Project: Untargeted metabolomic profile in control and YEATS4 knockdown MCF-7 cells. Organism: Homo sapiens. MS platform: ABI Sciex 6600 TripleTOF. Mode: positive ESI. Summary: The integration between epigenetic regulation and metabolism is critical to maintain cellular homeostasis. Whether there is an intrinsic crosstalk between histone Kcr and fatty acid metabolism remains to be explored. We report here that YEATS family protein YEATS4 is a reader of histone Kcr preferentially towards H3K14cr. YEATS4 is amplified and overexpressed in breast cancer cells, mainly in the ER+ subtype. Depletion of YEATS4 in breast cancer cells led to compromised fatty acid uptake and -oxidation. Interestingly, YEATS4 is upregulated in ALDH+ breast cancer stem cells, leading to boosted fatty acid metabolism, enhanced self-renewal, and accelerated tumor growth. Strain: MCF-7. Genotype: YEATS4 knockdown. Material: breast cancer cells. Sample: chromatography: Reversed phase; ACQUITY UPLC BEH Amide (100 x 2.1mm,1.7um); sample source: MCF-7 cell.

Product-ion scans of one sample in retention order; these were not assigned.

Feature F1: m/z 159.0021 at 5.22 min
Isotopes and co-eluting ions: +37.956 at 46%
mz,intensity
42.036,20
45.910,17
46.898,17
54.988,40
56.050,20
56.968,17
58.034,17
62.992,17
65.054,17
68.057,17
69.009,17
71.073,17
71.954,40
72.081,80
73.083,17
73.889,17
74.969,17
76.935,17
77.917,17
80.052,40
81.104,17
82.032,17
84.051,17
84.899,17
86.006,40
86.959,17
95.065,17
98.029,17
98.979,100
100.113,17
105.075,17
108.058,17
111.011,17
114.043,20
115.056,20
130.075,20

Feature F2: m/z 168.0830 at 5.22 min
mz,intensity
41.039,2
42.037,2
56.049,2
67.044,1
68.052,12
80.048,3
82.055,8
83.061,9
95.064,100
97.077,7
107.064,14
109.068,10
124.087,7
150.060,1

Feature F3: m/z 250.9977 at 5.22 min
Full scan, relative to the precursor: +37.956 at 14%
mz,intensity
53.036,5
59.055,5
67.042,5
68.051,15
72.082,5
81.045,10
82.042,5
94.928,5
95.067,37
107.065,15
124.089,5
150.096,5
164.046,5
173.102,4
173.793,4
176.889,10
178.080,5
180.164,4
187.125,4
188.132,10
194.890,4
196.088,5
196.969,32
198.113,4
198.936,4
199.889,4
201.083,4
202.768,4
203.189,4
216.127,15
216.961,4
221.114,4
221.826,4
223.987,100
224.795,4
224.972,4

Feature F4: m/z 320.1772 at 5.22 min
mz,intensity
56.049,40
61.015,20
73.045,20
84.084,100
98.064,40
104.055,100
127.092,20
129.107,40
130.094,80
146.067,80
147.118,40
150.058,20
183.888,20
206.237,17
207.124,17
212.150,17
213.009,17
213.791,17
215.853,17
216.132,17
217.896,17
218.840,17
220.887,17
221.771,17
222.081,17
223.861,17
223.964,20
228.965,17
229.808,17
230.900,17
231.103,20
233.172,17
257.111,20
270.301,20
274.113,20
302.164,20

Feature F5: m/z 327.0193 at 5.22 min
mz,intensity
59.052,6
74.988,6
76.077,6
84.081,6
98.986,100
145.115,6
156.967,6
193.198,6
207.041,6
208.037,5
209.001,5
211.261,5
211.960,5
212.865,5
214.184,5
215.021,5
219.217,5
219.977,5
223.018,5
223.919,5
224.778,5
225.860,5
227.041,5
233.036,5
236.080,5
236.281,5
237.141,5
237.956,5
238.277,5
239.874,5
242.066,5
243.281,5
251.056,6
253.948,6
281.098,6
314.392,6

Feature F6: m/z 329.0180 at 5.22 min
mz,intensity
52.037,5
70.068,43
72.084,10
98.986,100
116.072,5
127.090,10
142.087,5
155.085,10
169.139,20
175.001,5
176.994,5
197.125,5
206.148,5
212.097,5
213.060,5
215.108,5
226.922,4
228.035,4
230.111,4
232.102,5
234.960,4
236.134,4
238.097,4
239.282,4
243.887,4
244.977,4
247.851,4
248.243,4
249.871,4
250.051,4
250.186,4
251.183,4
252.178,4
270.172,10
319.660,5
325.064,5

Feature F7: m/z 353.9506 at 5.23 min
mz,intensity
40.961,14
58.065,14
62.930,28
71.063,14
74.058,12
76.988,12
98.984,14
99.953,14
104.073,14
129.086,14
152.074,28
163.095,14
169.143,28
174.084,28
183.071,14
204.091,14
223.978,14
237.995,14
243.113,14
255.968,12
257.084,14
258.890,12
260.017,12
277.748,12
282.726,12
282.958,12
283.071,12
285.911,100
308.216,14
312.914,42
313.922,28
324.130,14
329.187,14
340.930,73
341.917,56
342.752,14

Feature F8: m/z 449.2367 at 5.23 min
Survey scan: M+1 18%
mz,intensity
70.066,9
74.063,9
104.059,3
112.089,6
113.079,3
116.077,9
133.098,6
144.080,9
146.067,6
158.096,9
174.067,6
175.122,9
213.140,3
215.125,6
223.073,3
241.138,6
259.152,16
275.108,3
276.176,3
285.899,6
296.131,3
305.839,2
323.753,3
329.141,2
344.875,2
350.707,3
367.370,3
372.167,3
387.195,3
405.212,6
407.214,3
413.189,3
414.198,9
431.233,6
441.384,3
449.240,100

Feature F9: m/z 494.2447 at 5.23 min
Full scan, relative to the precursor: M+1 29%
mz,intensity
70.068,50
124.157,25
136.085,50
147.081,25
157.101,50
167.091,50
175.118,25
176.882,25
178.882,50
185.100,50
221.100,75
223.111,25
251.114,50
259.164,25
270.324,25
276.854,25
294.158,25
303.294,25
310.156,75
330.157,50
342.913,50
348.172,50
349.103,21
350.728,21
357.793,21
361.378,21
362.056,21
362.195,21
363.673,21
366.006,21
366.200,25
367.139,21
367.950,21
397.170,25
405.189,25
449.237,100

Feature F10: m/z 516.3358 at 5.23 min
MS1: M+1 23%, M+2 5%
mz,intensity
60.081,16
63.961,16
86.096,16
108.973,16
133.085,16
176.878,31
184.079,31
190.064,16
253.181,47
257.186,31
275.171,16
318.914,16
320.900,16
336.915,16
356.900,16
370.261,16
387.015,13
387.178,16
388.266,13
391.062,13
391.474,13
391.874,13
392.147,13
393.989,13
396.820,13
399.259,31
405.356,16
415.463,16
417.258,100
468.877,16
486.294,16
494.151,16
494.304,16
496.822,16
498.352,16
514.717,16

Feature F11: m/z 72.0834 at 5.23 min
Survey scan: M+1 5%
mz,intensity
41.451,12
41.912,10
42.033,48
43.950,10
44.051,24
44.491,12
44.923,10
45.067,10
50.922,10
53.040,24
53.998,10
55.059,24
55.671,10
56.052,100
56.247,10
56.539,10
57.059,48
57.273,10
57.393,10
58.782,12
59.558,10
59.738,10
61.320,10
62.133,10
66.043,10
66.216,10
66.521,10
66.707,10
67.033,10
67.952,10
69.633,10
72.085,24

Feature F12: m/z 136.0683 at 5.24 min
mz,intensity
40.018,2
42.995,2
49.008,2
54.985,6
58.931,2
60.019,2
63.025,2
65.041,11
67.033,8
70.033,2
71.955,3
73.013,2
74.989,2
75.110,2
76.057,2
77.037,3
78.981,2
80.979,3
82.043,6
84.929,2
88.000,2
88.969,2
90.040,2
91.057,25
92.029,17
93.033,2
94.042,11
95.064,2
103.975,2
105.034,2
106.020,2
107.055,8
109.016,8
110.015,3
119.039,100
136.065,47

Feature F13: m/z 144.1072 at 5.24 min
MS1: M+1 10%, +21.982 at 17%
mz,intensity
40.022,1
40.909,1
41.041,1
42.034,1
43.019,1
44.050,1
44.927,1
45.060,1
45.986,1
53.045,1
55.056,3
56.080,1
57.034,11
58.068,41
59.074,13
60.081,35
60.957,1
65.919,1
70.069,4
71.018,1
81.074,1
84.084,1
85.030,100
85.952,1
91.066,1
92.025,3
94.047,1
98.074,1
100.083,1
101.989,1
102.970,1
109.016,1
113.936,1
116.055,1
116.921,1
119.037,3

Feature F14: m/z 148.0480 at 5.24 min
mz,intensity
41.038,1
42.038,1
43.018,2
44.981,10
46.996,29
56.052,2
56.935,1
57.070,2
58.069,4
58.994,1
60.082,2
64.929,1
65.044,1
67.057,1
74.008,100
75.987,1
84.082,6
85.032,2
87.020,1
88.022,19
89.039,1
92.053,1
102.000,13
106.880,1
120.017,4
133.021,1
145.964,1

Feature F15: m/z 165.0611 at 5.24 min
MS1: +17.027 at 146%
mz,intensity
44.016,3
44.979,3
47.058,3
53.040,3
55.019,3
56.049,3
65.042,7
74.010,7
77.039,3
77.942,3
81.961,3
83.001,100
84.022,3
88.021,3
91.055,10
95.053,17
101.013,7
103.057,3
105.043,3
107.056,3
111.009,45
118.067,3
119.054,7
120.014,3
120.975,3
122.099,7
123.049,10
124.029,10
124.886,3
125.036,3
126.966,3
128.018,3
131.939,3
137.183,3
147.060,7
148.036,7

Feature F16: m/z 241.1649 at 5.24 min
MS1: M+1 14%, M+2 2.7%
mz,intensity
51.033,1
52.971,1
53.958,1
54.987,5
55.994,1
58.066,14
65.040,1
70.065,3
82.997,5
84.084,10
95.049,2
96.049,2
96.996,2
98.097,3
98.980,100
110.055,2
114.058,2
116.111,2
116.981,2
128.109,25
137.081,2
144.109,3
147.045,2
152.073,2
158.977,2
168.071,2
178.076,2
179.075,2
190.869,2
195.082,2
196.104,10
196.976,2
198.112,2
214.000,2
223.992,2
241.166,73

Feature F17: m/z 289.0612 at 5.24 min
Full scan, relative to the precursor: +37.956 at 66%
mz,intensity
58.065,20
58.998,20
60.058,20
70.064,40
72.082,20
86.097,20
98.981,60
110.883,20
112.026,40
116.022,40
124.046,20
136.081,20
140.022,100
157.125,20
158.035,60
175.127,20
176.135,20
186.030,80
191.137,17
195.127,17
196.098,40
197.045,40
198.983,17
199.962,17
205.132,17
207.881,17
214.025,40
215.064,20
216.226,17
218.750,17
219.170,17
224.919,17
241.166,60
243.051,80
245.176,20
285.338,20

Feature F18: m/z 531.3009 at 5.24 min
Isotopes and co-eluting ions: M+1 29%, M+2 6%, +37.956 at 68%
mz,intensity
86.097,38
116.069,19
171.083,19
186.021,9
187.149,9
189.092,19
192.055,9
200.147,9
202.082,9
203.112,47
208.765,9
215.155,9
228.147,38
240.097,9
241.122,9
242.125,9
243.160,9
258.128,9
268.140,19
270.150,9
284.171,9
288.139,19
301.221,19
303.136,19
304.150,19
311.183,28
329.199,47
353.205,19
363.201,19
370.225,19
380.196,19
388.232,28
398.222,100
416.244,28
495.281,38
513.278,19

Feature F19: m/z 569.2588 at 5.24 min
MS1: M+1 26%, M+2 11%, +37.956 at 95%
mz,intensity
178.866,3
191.109,3
196.033,3
217.872,3
251.786,3
284.169,3
305.220,6
329.202,3
330.051,3
332.953,3
338.244,3
341.371,3
350.903,3
365.204,3
370.214,3
371.099,3
384.362,3
398.225,6
399.286,3
414.749,6
416.233,3
418.354,2
420.199,2
421.268,2
452.085,3
454.182,3
469.750,3
472.205,8
495.281,3
525.252,3
527.364,3
531.231,3
539.249,6
551.239,3
567.482,3
569.258,100

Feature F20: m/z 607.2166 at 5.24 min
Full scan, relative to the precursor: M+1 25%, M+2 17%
mz,intensity
105.847,10
124.977,5
172.923,5
176.874,5
253.833,5
279.039,5
380.035,5
395.381,10
398.346,5
418.113,5
420.775,5
430.086,5
431.141,4
438.783,5
454.164,5
454.895,4
461.396,4
462.562,4
463.024,4
463.166,4
464.480,4
465.065,4
465.334,4
467.207,4
469.171,4
469.978,4
470.557,4
473.222,4
533.192,15
559.164,5
563.189,29
569.255,20
577.209,15
589.213,5
605.314,5
607.210,100

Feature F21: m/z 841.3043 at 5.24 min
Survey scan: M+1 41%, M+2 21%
mz,intensity
176.863,1
232.898,1
236.866,1
247.897,1
275.009,1
318.838,1
462.918,1
474.158,1
478.240,1
478.748,1
481.291,1
482.219,1
533.182,2
537.025,1
566.047,1
566.254,1
567.161,1
568.648,1
571.027,1
571.379,1
572.266,1
574.690,1
575.900,1
576.052,1
577.196,2
587.172,1
588.395,1
591.703,1
592.616,1
598.340,1
599.949,1
603.638,1
607.210,4
611.780,1
671.866,1
841.300,100

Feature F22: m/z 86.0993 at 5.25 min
mz,intensity
42.038,100
43.991,86
45.042,86
53.950,86
56.050,86
57.003,86
62.900,86
63.016,86
64.885,86
66.900,86
67.017,86
68.903,86
70.039,86
71.074,86
76.092,86
80.021,100
82.057,86

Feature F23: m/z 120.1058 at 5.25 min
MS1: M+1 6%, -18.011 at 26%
mz,intensity
42.035,3
43.019,12
44.054,2
45.061,1
53.041,2
55.054,4
56.048,2
57.056,1
58.067,87
59.076,51
60.081,5
61.029,4
72.083,3
74.100,2
77.037,1
91.058,1
102.092,100
103.057,2
120.104,5

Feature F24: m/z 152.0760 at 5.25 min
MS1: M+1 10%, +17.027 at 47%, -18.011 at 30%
mz,intensity
40.931,15
41.039,36
42.032,15
43.053,15
45.033,15
56.053,90
58.066,36
60.083,18
63.006,100
74.100,18
77.042,18
79.056,36
80.051,36
89.022,18
98.063,18
102.091,54
106.072,54
107.076,72
108.085,36
110.106,15
110.932,15
112.026,15
113.147,15
114.947,15
115.115,15
115.954,15
116.060,15
120.107,15
121.074,15
122.064,18
123.082,15
124.079,15
125.903,18
128.061,15
134.064,36
152.073,54

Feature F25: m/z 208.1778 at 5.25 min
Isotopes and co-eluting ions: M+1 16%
mz,intensity
56.051,5
57.034,10
58.995,5
60.046,5
74.065,10
75.067,5
98.061,5
106.065,5
107.073,5
121.070,4
122.151,4
123.994,4
124.149,4
125.161,4
125.889,4
126.913,4
130.100,4
133.146,4
134.871,4
135.078,4
136.079,4
140.127,5
142.085,5
145.081,5
148.119,5
149.098,5
150.051,5
160.093,5
162.068,5
166.114,5
171.976,5
175.118,10
178.134,5
192.146,21
193.155,29
208.181,100

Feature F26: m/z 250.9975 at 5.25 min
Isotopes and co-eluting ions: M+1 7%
mz,intensity
43.985,4
59.050,8
72.084,8
73.097,4
89.109,4
94.932,4
136.074,4
137.066,4
138.041,4
146.080,4
152.075,4
157.194,4
166.201,4
166.923,4
172.943,4
175.088,4
175.833,4
176.885,17
177.932,4
178.044,4
178.927,4
181.919,4
187.124,4
188.127,4
189.110,4
192.037,4
193.159,4
196.972,26
198.118,4
203.261,4
208.177,4
216.125,13
223.984,100
233.141,4
245.084,4
251.000,4

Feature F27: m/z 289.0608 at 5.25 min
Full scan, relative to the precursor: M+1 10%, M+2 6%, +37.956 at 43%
mz,intensity
55.053,14
60.054,16
70.066,33
72.082,33
73.028,16
86.100,33
100.044,16
112.023,49
116.017,33
124.044,16
140.021,49
143.089,16
158.035,49
159.093,16
168.016,33
175.127,16
176.127,16
185.839,16
186.030,100
197.041,33
198.916,14
200.038,14
201.007,14
202.088,14
206.956,14
207.923,14
209.129,14
210.793,14
211.097,14
214.963,14
218.044,14
218.948,14
223.278,14
240.296,16
243.046,65
272.187,16

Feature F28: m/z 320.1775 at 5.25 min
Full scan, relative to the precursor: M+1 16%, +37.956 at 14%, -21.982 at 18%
mz,intensity
56.051,33
61.011,33
84.082,49
104.059,16
129.102,16
130.089,100
144.018,16
146.068,33
147.130,16
158.171,16
166.002,16
174.067,16
197.160,14
198.882,14
200.935,14
202.118,14
207.037,14
207.972,14
208.156,14
209.078,14
210.238,14
211.211,14
213.027,14
219.118,14
220.963,14
221.076,14
222.923,14
224.108,16
225.087,14
225.837,14
226.968,16
228.017,14
230.266,14
231.083,14
243.046,33
249.240,16

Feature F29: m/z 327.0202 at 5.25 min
mz,intensity
43.050,8
45.982,8
48.075,8
49.023,8
70.066,9
83.015,9
98.987,100
116.045,9
146.066,9
153.075,9
156.970,9
178.996,9
182.993,9
184.111,9
201.142,9
202.082,8
204.067,9
205.162,8
208.258,8
210.081,9
210.244,8
214.249,8
217.027,8
219.100,8
219.868,8
222.124,8
223.181,8
223.891,9
229.099,8
229.773,8
236.099,8
237.877,8
239.969,8
243.265,8
251.042,9
323.254,9

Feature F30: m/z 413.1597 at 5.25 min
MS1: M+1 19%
mz,intensity
70.070,21
72.077,11
74.060,11
91.998,11
116.070,11
119.039,21
120.071,32
136.070,72
155.085,11
157.079,11
162.048,100
176.883,11
179.077,11
210.077,11
213.127,42
252.143,11
263.103,11
264.137,9
264.903,9
269.735,9
270.153,9
271.191,9
280.132,11
281.111,100
293.105,11
296.924,9
297.093,9
298.138,9
299.825,9
302.984,9
304.292,9
305.104,9
309.255,9
309.791,9
310.212,9
352.071,11
